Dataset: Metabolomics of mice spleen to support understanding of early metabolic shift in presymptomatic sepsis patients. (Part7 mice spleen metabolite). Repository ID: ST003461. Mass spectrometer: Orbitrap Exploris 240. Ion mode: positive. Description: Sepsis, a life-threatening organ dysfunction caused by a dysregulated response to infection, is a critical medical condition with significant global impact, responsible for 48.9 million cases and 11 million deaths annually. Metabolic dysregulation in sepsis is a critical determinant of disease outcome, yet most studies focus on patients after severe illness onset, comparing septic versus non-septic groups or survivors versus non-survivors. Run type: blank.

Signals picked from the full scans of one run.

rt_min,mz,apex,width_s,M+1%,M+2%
8.83,778.597,5.4e5,3,-,-
8.84,331.248,1.3e7,3,20,2
8.84,257.211,1.5e6,3,15,-
8.84,310.310,1.3e6,13,23,-
8.84,366.285,9.9e5,4,-,-
8.84,349.258,6.9e5,4,-,-
8.85,371.240,1.7e7,3,21,3
8.85,313.143,8.0e6,3,21,3
8.85,91.054,3.8e6,3,6,-
8.85,387.214,7.4e5,3,-,-
8.86,205.086,5.1e6,5,14,-
8.86,335.125,1.4e6,3,23,-
8.86,248.258,4.7e5,3,-,-
8.87,149.023,7.7e6,4,10,-
8.87,163.039,1.8e6,4,-,-
8.87,195.102,5.6e5,3,-,-
8.87,265.216,5.4e5,3,-,-
8.89,279.159,6.3e6,4,17,-
8.89,244.227,5.8e6,3,17,-
8.89,266.209,1.2e6,3,-,-
8.89,269.248,5.1e5,5,-,-
8.92,361.222,1.9e6,3,20,-
8.92,383.204,8.6e5,3,-,-
8.92,360.324,4.5e5,14,-,-
8.93,259.190,5.2e6,4,14,-
8.93,129.055,6.3e5,4,-,-
8.93,203.128,4.5e5,5,-,-
8.94,200.201,1.1e7,3,13,-
8.94,389.112,2.8e6,3,33,17
8.94,297.082,2.5e6,4,-,-
8.94,222.183,1.4e6,3,-,-
8.94,223.064,1.2e6,4,-,-
8.94,371.101,6.6e5,4,28,-
8.94,167.055,6.5e5,4,-,-
8.94,298.082,5.2e5,4,-,-
8.97,149.023,1.6e7,3,9,-
8.97,279.159,1.3e7,3,19,2
8.97,205.086,1.3e7,3,13,-
8.97,163.039,4.2e6,3,9,-
8.97,301.141,3.3e6,3,18,-
8.97,181.049,4.8e5,3,-,-
8.99,233.211,4.5e5,4,-,-
9.01,185.117,2.2e6,4,10,-
9.02,399.235,6.5e5,4,-,-
9.04,271.227,1.4e6,5,17,-
9.04,285.242,7.2e5,5,21,-
9.05,297.204,2.7e6,3,16,-
9.06,191.086,1.6e6,4,16,-
9.06,275.222,6.3e5,4,-,-
9.07,366.285,1.1e7,5,19,2
9.07,257.211,4.2e6,5,15,-
9.07,275.258,7.8e5,3,-,-
9.07,292.285,7.5e5,3,-,-
9.07,392.281,6.9e5,5,-,-
9.07,397.237,5.7e5,6,23,-
9.08,371.240,6.6e7,5,21,3
9.08,331.248,3.9e7,4,20,3
9.08,349.258,1.4e7,5,19,3
9.08,387.214,3.7e6,5,22,7
9.08,719.492,8.1e5,3,40,-
9.08,357.244,5.0e5,4,-,-
9.09,380.301,2.0e6,5,22,-
9.11,87.080,2.8e7,9,-,-
9.11,73.065,7.3e6,79,-,-
9.11,746.668,4.5e5,5,-,-
9.12,321.167,7.0e5,3,-,-
9.13,87.080,2.6e7,4,-,-
9.13,200.201,1.2e6,5,15,-
9.14,416.367,1.5e6,3,30,-
9.17,247.227,7.9e5,7,-,-
9.19,440.268,2.5e6,4,20,-
9.19,336.311,2.1e6,3,17,-
9.19,443.205,2.0e6,3,18,-
9.19,416.268,9.4e5,5,22,-
9.19,319.284,8.3e5,3,-,-
9.19,459.179,7.1e5,4,22,-
9.19,423.241,6.1e5,4,-,-
9.20,291.253,1.2e6,8,18,-
9.20,421.223,1.1e6,3,19,-
9.20,746.457,7.5e5,3,-,-
9.20,787.926,6.9e5,4,-,-
9.20,427.267,5.6e5,5,-,-
9.22,352.306,5.4e5,8,-,-
9.22,335.279,5.4e5,8,-,-
9.22,308.280,5.3e5,9,-,-
9.23,273.185,1.3e6,5,18,-
9.23,788.037,5.8e5,9,-,-
9.24,746.563,9.6e5,8,-,-
9.25,101.096,5.5e6,28,-,-
9.25,834.333,7.3e5,8,-,-
9.25,834.274,6.4e5,5,-,-
9.25,834.215,6.0e5,6,-,-
9.25,709.285,5.4e5,12,-,-
9.25,787.870,5.1e5,11,160,-
9.26,399.235,3.7e6,5,23,-
9.26,394.280,1.3e6,4,19,-
9.26,746.615,1.0e6,5,-,-
9.26,746.509,7.7e5,8,-,-
9.26,886.352,6.2e5,6,-,-
9.26,746.774,5.3e5,5,-,-
9.26,746.720,5.0e5,11,65,-
9.26,709.185,4.9e5,5,-,-
9.26,709.435,4.7e5,9,-,-
9.27,297.204,4.3e7,4,16,2
9.27,257.211,2.5e7,4,15,2
9.27,275.222,1.9e7,4,16,2
9.27,571.418,2.6e6,3,35,-
9.27,313.178,2.5e6,4,14,-
9.27,183.174,2.2e6,4,11,-
9.27,359.243,1.8e6,5,25,-
9.27,292.248,1.3e6,4,-,-
9.27,746.352,5.4e5,9,-,-
9.27,834.451,5.2e5,4,-,-
9.27,574.449,5.2e5,3,-,-
9.27,709.535,5.0e5,5,52,-
9.27,579.404,5.0e5,3,-,-
9.27,318.244,4.7e5,4,-,-
9.27,788.257,4.5e5,3,77,-
9.27,301.218,4.4e5,3,-,-
9.28,460.294,3.5e6,4,25,-
9.28,380.337,3.4e6,4,19,-
9.28,465.249,1.2e6,3,20,-
9.28,834.156,9.8e5,5,-,-
9.28,787.927,8.5e5,3,-,-
9.28,363.311,7.4e5,4,-,-
9.28,709.235,7.1e5,5,-,-
9.28,787.982,6.7e5,7,-,-
9.28,788.093,6.7e5,10,39,-
9.28,787.815,6.3e5,5,84,-
9.28,746.668,5.9e5,9,-,-
9.28,747.669,5.8e5,3,-,-
9.28,709.385,5.4e5,9,-,-
9.29,251.201,4.0e6,3,17,-
9.29,487.231,1.2e6,3,17,-
9.29,268.227,1.1e6,4,18,-
9.29,191.179,9.4e5,5,-,-
9.29,834.392,5.7e5,4,50,-
9.29,746.406,4.5e5,9,-,-
9.32,373.306,6.3e5,4,-,-
9.35,87.080,2.8e7,10,-,-
9.36,424.363,3.9e6,4,25,4
9.36,504.320,3.1e6,4,26,-
9.36,429.319,5.4e5,4,29,-
9.36,531.257,5.4e5,4,-,-
9.36,387.274,4.8e5,9,-,-
9.38,101.096,5.6e6,5,-,-
9.42,468.389,4.1e6,4,25,4
9.42,427.267,2.8e6,7,25,-
9.42,422.311,1.7e6,5,21,-
9.42,405.285,7.8e5,4,21,-
9.43,548.346,1.4e6,4,31,-
9.43,271.190,4.9e5,4,-,-
9.44,341.305,8.1e5,11,23,-
9.44,376.342,7.8e5,12,27,-
9.46,381.298,4.1e6,12,24,3
9.46,359.316,2.4e6,11,-,-
9.46,371.327,1.2e6,4,24,-
9.46,397.271,4.6e5,12,-,-
9.47,101.096,5.6e6,10,-,-
9.47,675.419,6.2e5,8,77,-
9.48,653.406,9.1e5,5,70,-
9.49,592.373,1.3e6,4,28,-
9.50,512.416,2.5e6,4,32,6
9.50,631.393,1.2e6,6,72,-
9.52,609.380,1.6e6,6,64,-
9.53,587.366,1.9e6,7,66,-
9.54,565.353,2.1e6,7,70,-
9.54,556.442,1.4e6,5,31,-
9.54,636.399,1.0e6,5,36,-
9.54,258.243,9.3e5,6,17,-
9.54,425.215,8.7e5,4,25,-
9.54,485.811,5.1e5,3,-,-
9.55,247.227,2.6e6,4,16,-
9.55,543.340,2.3e6,8,56,-
9.55,403.233,2.3e6,4,21,-
9.55,107.070,8.6e5,5,-,-
9.55,329.160,7.7e5,4,25,-
9.58,101.096,5.4e6,14,-,-
9.58,521.327,2.3e6,9,63,-
9.59,499.314,2.1e6,9,55,-
9.59,291.253,9.5e5,4,16,-
9.59,680.425,9.0e5,4,30,-
9.59,600.468,6.3e5,4,36,-
9.59,284.331,6.0e5,7,19,-
9.61,477.301,1.6e6,9,60,-
9.61,330.337,5.2e5,4,-,-
9.61,936.568,5.0e5,8,53,-
9.62,325.199,2.0e6,5,19,-
9.62,285.206,1.4e6,4,19,-
9.62,455.288,9.9e5,10,54,-
9.62,724.451,4.5e5,4,39,-
9.63,892.542,8.2e5,9,55,16
9.64,848.516,1.1e6,9,53,-
9.66,427.267,2.6e6,5,22,-
9.66,804.489,1.3e6,9,52,18
9.66,422.311,1.2e6,5,22,-
9.66,405.285,9.4e5,5,19,-
9.67,87.080,2.8e7,8,-,-
9.67,760.463,1.4e6,9,54,15
9.67,375.290,4.9e5,4,44,-
